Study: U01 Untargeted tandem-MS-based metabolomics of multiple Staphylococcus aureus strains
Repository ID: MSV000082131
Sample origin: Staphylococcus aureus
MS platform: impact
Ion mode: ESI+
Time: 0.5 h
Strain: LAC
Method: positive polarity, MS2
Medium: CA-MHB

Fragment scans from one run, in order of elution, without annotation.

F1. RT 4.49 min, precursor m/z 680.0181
527.2820/100
363.1794/70
226.1189/59
205.1188/56
266.1267/56
419.7214/53
323.1718/51
395.2285/40
235.1183/37
120.0798/35

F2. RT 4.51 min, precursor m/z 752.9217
215.1390/100
340.1615/46
453.2445/33
226.1185/27
653.3597/26
638.3500/24
316.1858/13
425.2505/13
635.3496/12
216.1419/12

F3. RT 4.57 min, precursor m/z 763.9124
215.1400/100
357.2142/74
226.1189/56
340.1631/43
453.2491/30
663.8552/26
653.3647/22
173.1282/22
244.1314/18
216.1412/16

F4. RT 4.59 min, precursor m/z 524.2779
245.1140/100
425.2089/62
171.1486/55
342.1812/33
455.2665/31
217.1344/25
425.7098/25
376.6828/23
472.2900/18
199.1444/15

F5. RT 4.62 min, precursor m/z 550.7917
230.1133/100
337.2228/44
155.0810/29
136.0752/26
183.1492/26
365.2176/26
217.1338/22
235.1441/21
213.0867/21
252.1343/18

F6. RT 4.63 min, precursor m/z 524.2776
245.1159/100
425.2096/64
171.1490/62
455.2643/38
217.1335/35
342.1813/34
376.6827/29
427.2719/22
120.0804/22
425.7088/20

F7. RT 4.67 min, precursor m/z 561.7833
230.1133/100
136.0749/59
217.1330/38
337.2233/35
235.1444/32
365.2172/24
183.1486/22
155.0814/18
213.0867/18
245.1286/16

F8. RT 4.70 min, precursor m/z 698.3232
229.1545/100
217.0820/34
212.1023/18
230.1568/14
534.2177/13
440.2498/13
189.0867/11
167.0814/10
288.1190/9
183.1506/7

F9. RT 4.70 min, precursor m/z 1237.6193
1100.5770/100
1101.5797/66
594.3234/60
440.2495/39
934.4161/36
1102.5831/24
935.4183/20
838.4469/20
595.3270/19
229.1545/18

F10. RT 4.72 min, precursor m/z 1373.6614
1373.6576/100
934.4158/66
440.2496/60
935.4158/31
229.1543/26
441.2525/16
212.1025/14
821.3331/13
916.4041/13
534.2189/12

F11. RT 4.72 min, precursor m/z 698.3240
229.1539/100
217.0812/33
212.1028/18
230.1575/17
440.2477/16
534.2191/14
189.0891/11
288.1196/10
183.1480/9
309.1448/8

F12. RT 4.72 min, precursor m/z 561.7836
230.1135/100
136.0753/72
217.1343/42
235.1438/37
337.2227/37
155.0814/22
365.2181/22
183.1496/20
245.1286/19
252.1343/16

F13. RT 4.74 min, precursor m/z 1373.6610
1373.6620/100
934.4146/66
440.2503/62
935.4180/32
229.1546/29
441.2548/17
916.4039/13
1145.5172/11
821.3284/11
553.3303/10

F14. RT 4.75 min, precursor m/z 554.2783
229.1544/100
183.1491/50
211.1437/50
230.1136/37
136.0744/17
337.2221/14
155.0811/12
230.1573/12
324.2285/11
217.1335/11

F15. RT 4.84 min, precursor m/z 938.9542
527.2834/100
230.1140/76
186.1228/49
229.1553/48
284.1253/45
428.2154/33
696.4091/31
215.1373/30
244.1275/29
344.1815/22

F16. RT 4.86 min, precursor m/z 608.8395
229.1547/100
217.1338/99
230.1129/79
183.1486/71
245.1279/63
211.1445/49
215.1402/35
337.2229/34
408.1877/30
116.0700/28

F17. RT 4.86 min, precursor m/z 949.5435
213.1235/100
653.3641/17
214.1244/12
440.2538/10
527.2778/9
453.2451/9
654.3659/8
197.1290/6
340.1614/6
638.3514/5

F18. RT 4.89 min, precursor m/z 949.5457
213.1233/100
653.3589/14
214.1274/11
453.2439/8
340.1594/6
654.3621/6
638.3515/6
635.3494/5
440.2473/5
636.3478/5

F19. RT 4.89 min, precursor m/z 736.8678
213.1231/100
183.1485/31
328.2230/20
211.1429/18
212.1029/18
229.1559/17
244.1294/14
217.0812/13
230.1133/12
245.1261/12

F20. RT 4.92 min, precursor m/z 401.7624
251.1501/100
223.1557/75
364.2328/41
110.0708/40
166.0610/39
229.1532/31
234.1261/24
178.1331/23
376.1981/23
183.1498/23

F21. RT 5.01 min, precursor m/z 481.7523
120.0798/100
227.1019/65
217.1338/46
245.1282/35
199.1082/31
326.1704/29
223.1067/25
471.2234/14
143.1166/12
229.1527/10

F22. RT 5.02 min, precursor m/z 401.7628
251.1516/100
364.2355/40
223.1543/35
229.1567/35
166.0606/31
376.1981/28
234.1237/27
110.0699/27
183.1511/16
249.0998/12

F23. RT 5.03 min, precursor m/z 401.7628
251.1493/100
110.0704/50
234.1254/30
376.1967/30
249.0979/29
166.0604/29
229.1558/29
364.2327/26
223.1574/20
261.1326/17

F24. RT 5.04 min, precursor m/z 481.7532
120.0796/100
227.1033/48
217.1333/27
245.1282/27
199.1060/25
326.1712/22
223.1528/15
229.1498/15
211.1419/14
183.1497/14

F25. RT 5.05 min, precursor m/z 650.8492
230.1142/100
201.1234/51
173.1281/33
337.2237/33
183.1476/27
244.1297/27
229.1544/27
365.2177/26
594.3242/21
300.1906/20

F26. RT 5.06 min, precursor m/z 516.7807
171.0761/100
116.0697/94
348.2020/89
219.0775/85
110.0703/83
183.1483/63
251.1508/61
392.2296/49
211.1441/45
217.1336/42

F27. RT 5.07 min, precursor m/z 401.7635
251.1502/100
223.1557/49
229.1562/43
110.0706/41
234.1221/36
221.1030/31
261.1344/31
364.2330/31
166.0620/25
376.1948/21

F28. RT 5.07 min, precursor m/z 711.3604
428.2133/100
245.1127/87
229.1545/67
331.1625/45
673.3340/36
278.1512/27
323.1695/26
599.3220/24
212.1438/24
526.2724/23

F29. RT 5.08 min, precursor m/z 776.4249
245.1139/100
583.3239/31
725.4170/21
230.1140/21
296.1977/18
197.1291/17
707.4091/15
246.1153/11
584.3233/11
455.2677/11

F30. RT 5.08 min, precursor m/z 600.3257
329.1804/100
365.2191/80
337.2225/77
217.1344/64
245.1268/60
136.0747/56
212.1036/55
183.1477/55
235.1436/39
232.1296/36

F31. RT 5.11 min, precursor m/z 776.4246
245.1134/100
583.3237/31
230.1138/18
725.4190/16
296.1971/16
197.1290/13
584.3245/12
331.1616/11
455.2670/11
246.1168/11

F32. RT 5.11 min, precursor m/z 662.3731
245.1133/100
583.3206/22
397.2446/18
496.3105/17
298.1757/14
246.1160/10
342.1803/10
455.2651/9
197.1279/7
199.1089/6

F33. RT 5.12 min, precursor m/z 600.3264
217.1335/100
245.1258/78
329.1818/74
337.2223/73
171.1129/61
212.1029/61
344.1820/58
143.1176/56
365.2196/52
227.1024/52

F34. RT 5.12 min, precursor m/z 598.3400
329.1829/100
337.2242/94
217.1324/84
245.1286/82
143.1178/65
227.1026/65
183.1489/64
344.1828/64
583.3269/56
365.2196/56

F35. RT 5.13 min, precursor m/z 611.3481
245.1142/100
197.1283/40
296.1965/30
583.3240/24
342.1811/21
455.2664/18
169.1333/17
395.2654/15
246.1166/12
217.1328/10

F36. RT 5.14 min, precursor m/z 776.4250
245.1131/100
583.3232/35
230.1120/20
725.4175/17
296.1967/15
331.1601/14
197.1289/14
455.2660/12
707.4048/11
584.3237/10

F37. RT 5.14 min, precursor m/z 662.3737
245.1132/100
583.3215/22
496.3124/19
397.2432/19
298.1770/14
246.1165/14
455.2650/13
342.1795/11
229.1543/8
197.1294/7

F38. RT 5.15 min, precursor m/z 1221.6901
1221.6859/100
827.4282/74
828.4344/31
977.5786/20
296.1947/17
583.3246/16
978.5833/11
849.5220/11
455.2672/10
926.4920/9

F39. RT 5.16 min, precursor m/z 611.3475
245.1142/100
197.1283/33
296.1963/27
583.3240/23
342.1825/18
455.2649/17
169.1329/16
427.2709/12
246.1160/11
395.2655/11

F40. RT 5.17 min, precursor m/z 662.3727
245.1132/100
229.1552/34
496.3113/26
583.3236/21
397.2431/21
298.1757/15
342.1829/15
169.1317/14
246.1164/13
244.1287/12

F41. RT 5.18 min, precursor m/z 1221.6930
1221.6851/100
827.4301/63
828.4311/28
583.3196/23
977.5817/18
849.5201/14
781.4634/13
1025.5566/13
829.4384/12
296.1960/11

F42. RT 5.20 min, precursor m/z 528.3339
229.1551/100
211.1456/26
245.1214/25
251.1539/25
136.0755/25
183.1489/23
223.1561/22
476.3020/20
155.0796/18
215.1373/16

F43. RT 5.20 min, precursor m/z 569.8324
245.1155/100
229.1539/56
213.1582/52
244.1302/46
455.2650/46
185.1640/45
342.1793/42
211.1432/33
183.1500/32
227.1018/31

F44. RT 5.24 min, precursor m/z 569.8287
245.1166/100
455.2654/67
185.1650/65
342.1805/61
217.1339/56
227.1021/55
120.0794/53
229.1542/52
358.2049/47
199.1071/43

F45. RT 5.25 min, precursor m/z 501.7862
229.1543/100
185.1653/45
136.0754/44
245.1294/40
217.1329/38
383.2296/37
155.0818/30
286.1756/28
213.1579/24
120.0797/14

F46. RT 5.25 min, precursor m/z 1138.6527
1138.6508/100
940.5162/46
827.4271/41
781.4607/25
941.5164/25
828.4275/21
583.3234/21
894.5421/17
455.2640/17
782.4612/13

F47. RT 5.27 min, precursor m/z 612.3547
199.1436/100
171.1487/72
583.3220/70
344.1803/62
227.1027/60
342.1812/49
199.1073/47
455.2643/42
245.1257/33
584.3248/25

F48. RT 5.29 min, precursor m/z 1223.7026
1223.7029/100
926.4997/89
880.5294/60
927.5025/47
583.3232/41
881.5311/33
752.4698/19
584.3257/15
455.2643/14
928.5069/14

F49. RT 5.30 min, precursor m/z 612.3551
199.1440/100
171.1495/78
583.3240/59
344.1818/59
227.1026/51
199.1077/47
245.1275/41
455.2654/41
342.1821/41
229.1183/25

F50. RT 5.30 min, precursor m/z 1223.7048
1223.7052/100
926.4965/87
880.5286/66
927.5032/46
583.3214/44
881.5325/31
752.4688/18
455.2626/16
928.5048/15
584.3304/14

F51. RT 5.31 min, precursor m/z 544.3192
155.0803/100
229.1549/89
116.0706/77
127.0858/58
461.2857/53
348.2030/52
211.1075/49
183.1494/49
217.1347/35
251.1519/35

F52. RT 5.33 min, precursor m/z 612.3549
199.1431/100
344.1812/83
583.3231/81
171.1488/76
227.1031/68
455.2658/57
199.1087/52
342.1823/46
245.1277/40
217.1352/37

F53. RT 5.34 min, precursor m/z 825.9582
344.1814/100
583.3239/51
725.4182/41
227.1022/41
230.1138/31
707.4060/22
626.3499/21
199.1082/19
331.1602/19
296.1969/19

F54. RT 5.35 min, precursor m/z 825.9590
344.1815/100
583.3235/53
725.4191/44
227.1022/41
230.1136/34
296.1969/25
707.4101/22
345.1842/19
331.1616/19
199.1069/18

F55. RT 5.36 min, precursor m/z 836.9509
344.1812/100
230.1141/65
725.4192/49
227.1036/35
296.1956/33
583.3226/32
331.1619/32
726.4204/23
197.1288/23
707.4041/22

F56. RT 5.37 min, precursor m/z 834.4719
344.1811/100
230.1135/51
725.4188/46
583.3245/45
227.1023/37
331.1615/27
296.1976/27
707.4049/24
197.1281/20
726.4216/18

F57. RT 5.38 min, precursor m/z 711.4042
344.1808/100
227.1023/56
199.1078/38
583.3219/35
397.2448/32
496.3126/32
298.1755/28
229.1183/23
455.2646/19
345.1835/17

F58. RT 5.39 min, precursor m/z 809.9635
360.1918/100
263.1393/38
361.1938/23
638.3526/8
200.1400/7
229.1535/5
264.1440/5
383.2300/5

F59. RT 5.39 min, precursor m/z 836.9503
344.1819/100
230.1134/71
583.3248/45
227.1018/40
244.1290/37
725.4224/32
296.1967/27
707.4083/26
331.1627/23
197.1300/20

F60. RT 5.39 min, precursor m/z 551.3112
229.1531/100
245.1288/85
533.2364/80
342.1830/66
438.1617/59
230.1145/58
217.1339/51
420.1543/47
200.1416/47
197.1295/43
